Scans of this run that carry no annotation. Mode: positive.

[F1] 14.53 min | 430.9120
minor [below 10%]: 429.217, 428.998, 428.362, 427.052, 405.979, 345.901, 337.332, 320.863, 314.877, 306.939, 294.940, 270.879, 227.930, 226.906, 218.915, 216.919, 202.890, 198.864, 146.993, 82.946, 80.948. intermediate [10-50%]: 428.287, 362.922, 158.965, 135.002, 90.975. dominant [above 50% of base peak]: 429.281, 226.951.

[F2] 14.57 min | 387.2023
minor [below 10%]: 385.328, 385.215, 385.191, 385.001, 346.871, 341.191, 319.905, 287.084, 277.206, 268.999, 264.854, 252.879, 251.008, 242.846, 221.003, 218.918, 212.237, 208.893, 186.999, 184.894, 154.969, 135.001, 107.965, 90.976, 80.946, 79.892. intermediate [10-50%]: 385.259. dominant [above 50% of base peak]: 387.200.

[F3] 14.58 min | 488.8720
minor [below 10%]: 487.305, 486.957, 446.980, 418.999, 338.934, 284.982, 262.946, 230.842, 206.884, 184.887, 184.024, 158.932, 129.985, 128.952. intermediate [10-50%]: 487.343, 420.878, 361.178, 352.900, 294.940, 287.001, 218.925, 216.924, 163.004, 158.964, 90.977, 82.943, 80.949. dominant [above 50% of base peak]: 226.951.

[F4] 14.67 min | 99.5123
minor [below 10%]: 93.002, 89.002, 87.003, 78.999. intermediate [10-50%]: 98.009, 88.003. dominant [above 50% of base peak]: 97.009.

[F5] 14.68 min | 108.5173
minor [below 10%]: 98.949, 89.951, 86.000, 76.999. intermediate [10-50%]: 106.015, 105.014, 97.947, 97.010, 89.009, 88.002, 87.003. dominant [above 50% of base peak]: 98.013, 96.009.

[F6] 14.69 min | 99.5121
minor [below 10%]: 96.010, 92.949, 87.005, 74.936. intermediate [10-50%]: 98.007, 89.002, 88.004. dominant [above 50% of base peak]: 97.009.

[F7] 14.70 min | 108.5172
minor [below 10%]: 100.013, 99.954, 99.125, 97.015, 81.034, 80.941, 74.994, 74.939. intermediate [10-50%]: 105.013, 97.034, 95.012, 86.005. dominant [above 50% of base peak]: 98.013, 96.010, 87.004.

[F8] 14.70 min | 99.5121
minor [below 10%]: 96.007, 89.004, 88.025, 74.936. intermediate [10-50%]: 98.008, 88.004, 87.003. dominant [above 50% of base peak]: 97.009.

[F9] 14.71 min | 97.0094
intermediate [10-50%]: 97.007, 94.010. dominant [above 50% of base peak]: 87.004.

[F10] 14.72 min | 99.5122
minor [below 10%]: 74.937. intermediate [10-50%]: 98.009, 96.009, 88.004. dominant [above 50% of base peak]: 97.009, 87.004.

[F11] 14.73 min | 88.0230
dominant [above 50% of base peak]: 86.005.

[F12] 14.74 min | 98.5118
minor [below 10%]: 95.010, 88.006, 86.008, 77.998. intermediate [10-50%]: 97.010. dominant [above 50% of base peak]: 96.009, 87.004.

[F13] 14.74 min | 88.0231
dominant [above 50% of base peak]: 86.002, 77.999.

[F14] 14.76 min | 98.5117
minor [below 10%]: 95.968, 90.946, 88.002, 86.005, 78.000, 76.999. intermediate [10-50%]: 97.010, 95.012. dominant [above 50% of base peak]: 96.009, 87.004.

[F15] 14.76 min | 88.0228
intermediate [10-50%]: 86.048, 77.999. dominant [above 50% of base peak]: 86.007.

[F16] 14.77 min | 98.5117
minor [below 10%]: 95.012, 88.025, 86.919, 79.001. intermediate [10-50%]: 97.010, 90.946. dominant [above 50% of base peak]: 96.009, 87.004.

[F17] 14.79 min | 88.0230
intermediate [10-50%]: 76.998, 76.930. dominant [above 50% of base peak]: 86.006, 77.999.

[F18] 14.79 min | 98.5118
minor [below 10%]: 97.011, 95.011, 90.947, 86.006, 77.998. dominant [above 50% of base peak]: 96.009, 87.004.

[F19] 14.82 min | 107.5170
minor [below 10%]: 105.049, 97.949, 95.994, 84.001, 75.009. intermediate [10-50%]: 98.017, 96.010, 77.004. dominant [above 50% of base peak]: 95.011, 86.007.

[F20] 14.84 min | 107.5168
minor [below 10%]: 105.015, 95.011. intermediate [10-50%]: 98.001, 97.954, 97.879, 96.010, 87.002, 77.024, 76.999. dominant [above 50% of base peak]: 86.006.

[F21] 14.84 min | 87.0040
intermediate [10-50%]: 87.005. dominant [above 50% of base peak]: 86.006.

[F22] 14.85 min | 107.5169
minor [below 10%]: 90.946. intermediate [10-50%]: 104.017, 98.015, 97.011, 96.009, 95.012, 93.023, 90.905, 88.954, 87.090. dominant [above 50% of base peak]: 87.005, 86.006.

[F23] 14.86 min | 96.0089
intermediate [10-50%]: 86.007. dominant [above 50% of base peak]: 96.009, 87.004.

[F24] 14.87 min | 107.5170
minor [below 10%]: 97.952, 76.990. intermediate [10-50%]: 105.958, 105.015, 103.048, 98.014, 96.010, 94.993, 87.003, 78.998, 78.000, 77.001. dominant [above 50% of base peak]: 95.010, 86.006.

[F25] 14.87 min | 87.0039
intermediate [10-50%]: 76.997. dominant [above 50% of base peak]: 87.004.

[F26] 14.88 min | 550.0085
minor [below 10%]: 539.002, 538.496, 527.996, 526.492, 525.998. intermediate [10-50%]: 527.497, 133.969, 115.959. dominant [above 50% of base peak]: 526.992.

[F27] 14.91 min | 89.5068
minor [below 10%]: 86.006, 77.998. dominant [above 50% of base peak]: 87.004.

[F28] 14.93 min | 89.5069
minor [below 10%]: 86.007, 77.998. dominant [above 50% of base peak]: 87.004.

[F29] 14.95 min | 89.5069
minor [below 10%]: 87.997. intermediate [10-50%]: 86.006. dominant [above 50% of base peak]: 87.004.

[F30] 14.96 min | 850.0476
minor [below 10%]: 695.975, 676.991, 655.972, 635.968, 628.254, 583.203, 543.953, 523.962, 482.986, 471.967, 451.949, 391.945, 348.973, 337.944, 319.932, 317.932, 271.932, 187.944, 175.986. intermediate [10-50%]: 809.005, 693.996, 563.965, 431.943, 359.944, 299.925, 245.935. dominant [above 50% of base peak]: 850.046, 808.004.

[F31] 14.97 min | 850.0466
minor [below 10%]: 807.868, 731.417, 723.492, 693.999, 676.976, 655.973, 627.962, 584.989, 583.982, 543.974, 471.960, 437.706, 411.949, 391.947, 379.020, 339.935, 334.927, 319.932, 297.933, 266.933, 245.936, 182.973. intermediate [10-50%]: 809.006, 675.983, 563.969, 431.950. dominant [above 50% of base peak]: 850.051, 808.001.

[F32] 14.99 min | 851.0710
minor [below 10%]: 695.980, 676.990, 675.981, 655.972, 583.982, 563.941, 551.985, 543.960, 543.900, 541.960, 523.946, 460.982, 452.933, 451.961, 436.957, 411.944, 360.959, 359.947, 320.917, 248.911, 245.938, 154.007, 153.004, 132.083. intermediate [10-50%]: 809.000, 471.970, 299.928. dominant [above 50% of base peak]: 808.002.

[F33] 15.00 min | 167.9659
minor [below 10%]: 146.962, 143.965, 141.950, 139.074, 138.989, 131.973, 130.971, 129.983, 120.979, 113.957, 80.947. intermediate [10-50%]: 156.960, 142.968, 128.970, 127.975, 127.071, 125.985, 112.942, 111.967, 109.101, 102.970, 102.950, 99.952, 85.008. dominant [above 50% of base peak]: 84.959.

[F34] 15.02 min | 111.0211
minor [below 10%]: 105.015, 99.948, 99.014, 98.010, 97.009, 95.012, 90.947, 88.003, 86.006. dominant [above 50% of base peak]: 96.009, 87.004.

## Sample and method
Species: Mus musculus
Mass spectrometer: maXis
This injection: treatment: poly I:C, no Streptococcus; material: fluid
Study: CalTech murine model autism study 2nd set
